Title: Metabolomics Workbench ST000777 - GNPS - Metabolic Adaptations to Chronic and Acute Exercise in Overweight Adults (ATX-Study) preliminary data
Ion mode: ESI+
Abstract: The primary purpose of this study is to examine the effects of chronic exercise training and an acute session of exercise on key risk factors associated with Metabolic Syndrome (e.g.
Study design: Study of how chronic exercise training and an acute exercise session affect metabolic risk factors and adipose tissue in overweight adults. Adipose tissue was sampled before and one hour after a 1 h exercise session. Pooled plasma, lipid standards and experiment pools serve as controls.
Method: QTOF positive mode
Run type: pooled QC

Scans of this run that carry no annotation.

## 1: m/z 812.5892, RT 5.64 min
BEGIN PEAKS
(754.5375 m/z, 1.000)
(812.5862 m/z, 0.347)
(184.0733 m/z, 0.127)
(752.5208 m/z, 0.119)
END PEAKS

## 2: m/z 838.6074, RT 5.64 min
BEGIN PEAKS
(780.5567 m/z, 1.000)
(753.5228 m/z, 0.402)
(838.6140 m/z, 0.192)
(184.0732 m/z, 0.163)
(570.4471 m/z, 0.093)
(578.5274 m/z, 0.074)
(753.4813 m/z, 0.041)
END PEAKS

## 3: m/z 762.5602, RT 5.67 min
BEGIN PEAKS
(762.5584 m/z, 1.000)
(621.4908 m/z, 0.374)
(184.0729 m/z, 0.196)
(704.5823 m/z, 0.136)
(577.5133 m/z, 0.063)
(704.5332 m/z, 0.050)
(704.6094 m/z, 0.026)
(185.0753 m/z, 0.016)
(727.5686 m/z, 0.016)
END PEAKS

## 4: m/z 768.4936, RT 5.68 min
BEGIN PEAKS
(768.4957 m/z, 1.000)
(709.4227 m/z, 0.171)
(184.0737 m/z, 0.167)
(750.5345 m/z, 0.026)
(162.9545 m/z, 0.018)
(766.0633 m/z, 0.016)
(547.4697 m/z, 0.013)
(709.4600 m/z, 0.011)
(627.5270 m/z, 0.007)
(585.4370 m/z, 0.007)
END PEAKS

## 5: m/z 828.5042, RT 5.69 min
BEGIN PEAKS
(645.4727 m/z, 1.000)
(810.5894 m/z, 0.801)
(769.4855 m/z, 0.665)
(184.0697 m/z, 0.255)
(600.3174 m/z, 0.252)
(450.3011 m/z, 0.161)
(768.5225 m/z, 0.158)
(502.3212 m/z, 0.119)
(437.3410 m/z, 0.095)
(184.0800 m/z, 0.067)
(793.5694 m/z, 0.064)
(768.4872 m/z, 0.063)
END PEAKS

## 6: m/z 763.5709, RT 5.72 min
BEGIN PEAKS
(622.4908 m/z, 1.000)
(705.5818 m/z, 0.549)
(184.0728 m/z, 0.395)
(704.4988 m/z, 0.266)
(704.5798 m/z, 0.232)
(577.5163 m/z, 0.231)
(578.5123 m/z, 0.218)
(621.4897 m/z, 0.175)
(616.1707 m/z, 0.138)
(725.5533 m/z, 0.092)
(185.0741 m/z, 0.090)
(733.5289 m/z, 0.064)
(725.5223 m/z, 0.057)
(616.1979 m/z, 0.048)
END PEAKS

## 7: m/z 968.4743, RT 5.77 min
BEGIN PEAKS
(968.4835 m/z, 1.000)
(869.3844 m/z, 0.549)
(751.2858 m/z, 0.110)
(869.3303 m/z, 0.047)
(100.1171 m/z, 0.028)
(869.4244 m/z, 0.024)
END PEAKS

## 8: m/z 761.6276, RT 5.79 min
BEGIN PEAKS
(703.5742 m/z, 1.000)
(184.0726 m/z, 0.255)
(761.6182 m/z, 0.217)
END PEAKS

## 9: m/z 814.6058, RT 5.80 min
BEGIN PEAKS
(756.5551 m/z, 1.000)
(814.6105 m/z, 0.179)
(184.0732 m/z, 0.155)
(755.4785 m/z, 0.054)
END PEAKS

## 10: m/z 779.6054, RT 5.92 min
BEGIN PEAKS
(720.4618 m/z, 1.000)
(596.4717 m/z, 0.951)
(184.0728 m/z, 0.683)
(574.4919 m/z, 0.170)
(595.4699 m/z, 0.145)
(146.9813 m/z, 0.099)
(573.4869 m/z, 0.052)
END PEAKS

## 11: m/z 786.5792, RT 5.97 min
BEGIN PEAKS
(786.5795 m/z, 1.000)
(184.0741 m/z, 0.102)
(185.0769 m/z, 0.046)
(186.0779 m/z, 0.037)
(645.4854 m/z, 0.027)
(767.5342 m/z, 0.013)
(743.4734 m/z, 0.011)
(728.5307 m/z, 0.010)
(645.5077 m/z, 0.010)
(726.5629 m/z, 0.010)
(603.4824 m/z, 0.008)
(766.5409 m/z, 0.008)
(125.0024 m/z, 0.007)
(603.5026 m/z, 0.007)
(187.0821 m/z, 0.007)
(597.5006 m/z, 0.006)
(164.0089 m/z, 0.006)
END PEAKS

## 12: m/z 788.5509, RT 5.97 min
BEGIN PEAKS
(647.5085 m/z, 1.000)
(603.5283 m/z, 0.737)
(729.5211 m/z, 0.366)
(605.5137 m/z, 0.325)
(184.0746 m/z, 0.313)
(730.5930 m/z, 0.278)
(599.5176 m/z, 0.252)
(730.5278 m/z, 0.135)
(502.3281 m/z, 0.102)
(449.2629 m/z, 0.097)
(508.3438 m/z, 0.082)
(730.5574 m/z, 0.074)
(599.4975 m/z, 0.067)
(599.5336 m/z, 0.067)
(500.3144 m/z, 0.061)
(605.4850 m/z, 0.045)
(605.5382 m/z, 0.045)
END PEAKS

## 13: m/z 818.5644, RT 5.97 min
BEGIN PEAKS
(818.5709 m/z, 1.000)
(184.0739 m/z, 0.218)
(759.4426 m/z, 0.067)
(125.0009 m/z, 0.009)
END PEAKS

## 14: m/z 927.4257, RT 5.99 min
BEGIN PEAKS
(927.4209 m/z, 1.000)
(927.5277 m/z, 0.195)
(927.6700 m/z, 0.155)
END PEAKS

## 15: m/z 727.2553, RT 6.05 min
BEGIN PEAKS
(668.4927 m/z, 1.000)
(725.5558 m/z, 0.923)
(544.5109 m/z, 0.625)
(668.5146 m/z, 0.513)
(146.9803 m/z, 0.216)
(667.5005 m/z, 0.103)
(585.4753 m/z, 0.096)
(543.4702 m/z, 0.046)
END PEAKS

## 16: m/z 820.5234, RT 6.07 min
BEGIN PEAKS
(820.5298 m/z, 1.000)
(761.4536 m/z, 0.290)
(733.5546 m/z, 0.102)
(184.0718 m/z, 0.061)
(604.5411 m/z, 0.034)
(733.5856 m/z, 0.028)
(761.4147 m/z, 0.018)
END PEAKS

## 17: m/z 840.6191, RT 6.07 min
BEGIN PEAKS
(782.5709 m/z, 1.000)
(840.6217 m/z, 0.216)
(184.0741 m/z, 0.149)
END PEAKS

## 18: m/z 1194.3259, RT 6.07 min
BEGIN PEAKS
(1194.3368 m/z, 1.000)
(828.5546 m/z, 0.406)
(754.5291 m/z, 0.105)
(804.5640 m/z, 0.065)
(782.5673 m/z, 0.043)
(778.5530 m/z, 0.042)
(645.4957 m/z, 0.039)
END PEAKS

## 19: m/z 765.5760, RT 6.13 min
BEGIN PEAKS
(580.5403 m/z, 1.000)
(624.5074 m/z, 0.166)
(579.5353 m/z, 0.134)
(184.0740 m/z, 0.097)
END PEAKS

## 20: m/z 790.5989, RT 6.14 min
BEGIN PEAKS
(732.5543 m/z, 1.000)
(184.0741 m/z, 0.806)
(758.5769 m/z, 0.382)
(649.5143 m/z, 0.260)
(782.5679 m/z, 0.117)
(782.5929 m/z, 0.064)
(605.5472 m/z, 0.047)
END PEAKS

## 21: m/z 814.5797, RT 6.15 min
BEGIN PEAKS
(814.5709 m/z, 1.000)
(806.5700 m/z, 0.939)
(629.5511 m/z, 0.232)
(184.0733 m/z, 0.219)
(478.3368 m/z, 0.051)
(756.5536 m/z, 0.050)
(526.3445 m/z, 0.050)
END PEAKS

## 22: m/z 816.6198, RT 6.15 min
BEGIN PEAKS
(758.5709 m/z, 1.000)
(184.0733 m/z, 0.299)
(807.5730 m/z, 0.132)
(808.5862 m/z, 0.121)
(806.5784 m/z, 0.075)
(809.5730 m/z, 0.065)
END PEAKS

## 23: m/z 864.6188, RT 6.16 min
BEGIN PEAKS
(806.5692 m/z, 1.000)
(864.6272 m/z, 0.215)
(184.0747 m/z, 0.135)
END PEAKS

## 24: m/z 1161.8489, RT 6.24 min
BEGIN PEAKS
(782.5701 m/z, 1.000)
(758.5650 m/z, 0.766)
(783.5692 m/z, 0.618)
(1161.8394 m/z, 0.436)
(759.5716 m/z, 0.320)
(781.5550 m/z, 0.166)
(805.5553 m/z, 0.162)
(780.5453 m/z, 0.132)
(760.5723 m/z, 0.132)
(804.5479 m/z, 0.128)
(184.0736 m/z, 0.116)
(784.5749 m/z, 0.098)
(806.5681 m/z, 0.093)
(806.5430 m/z, 0.063)
(185.0709 m/z, 0.049)
(721.4919 m/z, 0.042)
END PEAKS

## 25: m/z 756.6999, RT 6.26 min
BEGIN PEAKS
(184.0734 m/z, 1.000)
END PEAKS

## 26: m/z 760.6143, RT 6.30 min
BEGIN PEAKS
(184.0728 m/z, 1.000)
(185.0759 m/z, 0.390)
(186.0773 m/z, 0.166)
(124.9993 m/z, 0.047)
END PEAKS

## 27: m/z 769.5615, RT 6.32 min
BEGIN PEAKS
(580.5375 m/z, 1.000)
(758.5691 m/z, 0.934)
(184.0722 m/z, 0.303)
(759.5722 m/z, 0.245)
(721.4769 m/z, 0.168)
(579.5314 m/z, 0.142)
(597.4844 m/z, 0.134)
(752.5540 m/z, 0.094)
(502.3277 m/z, 0.046)
END PEAKS

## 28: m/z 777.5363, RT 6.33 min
BEGIN PEAKS
(777.5442 m/z, 1.000)
(478.3306 m/z, 0.144)
(502.3257 m/z, 0.142)
(649.4225 m/z, 0.062)
(605.5464 m/z, 0.040)
(575.5057 m/z, 0.040)
(737.4474 m/z, 0.027)
(184.0730 m/z, 0.027)
(637.4210 m/z, 0.023)
(649.9137 m/z, 0.020)
(772.5234 m/z, 0.016)
(758.5722 m/z, 0.016)
(490.2982 m/z, 0.014)
(319.1993 m/z, 0.011)
(503.3331 m/z, 0.010)
(775.0782 m/z, 0.008)
(478.2625 m/z, 0.008)
(362.1684 m/z, 0.008)
END PEAKS

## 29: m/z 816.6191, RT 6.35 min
BEGIN PEAKS
(758.5692 m/z, 1.000)
(184.0736 m/z, 0.171)
(808.5826 m/z, 0.064)
END PEAKS

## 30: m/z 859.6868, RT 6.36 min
BEGIN PEAKS
(758.5704 m/z, 1.000)
(184.0726 m/z, 0.846)
(759.5699 m/z, 0.179)
(185.0748 m/z, 0.078)
END PEAKS
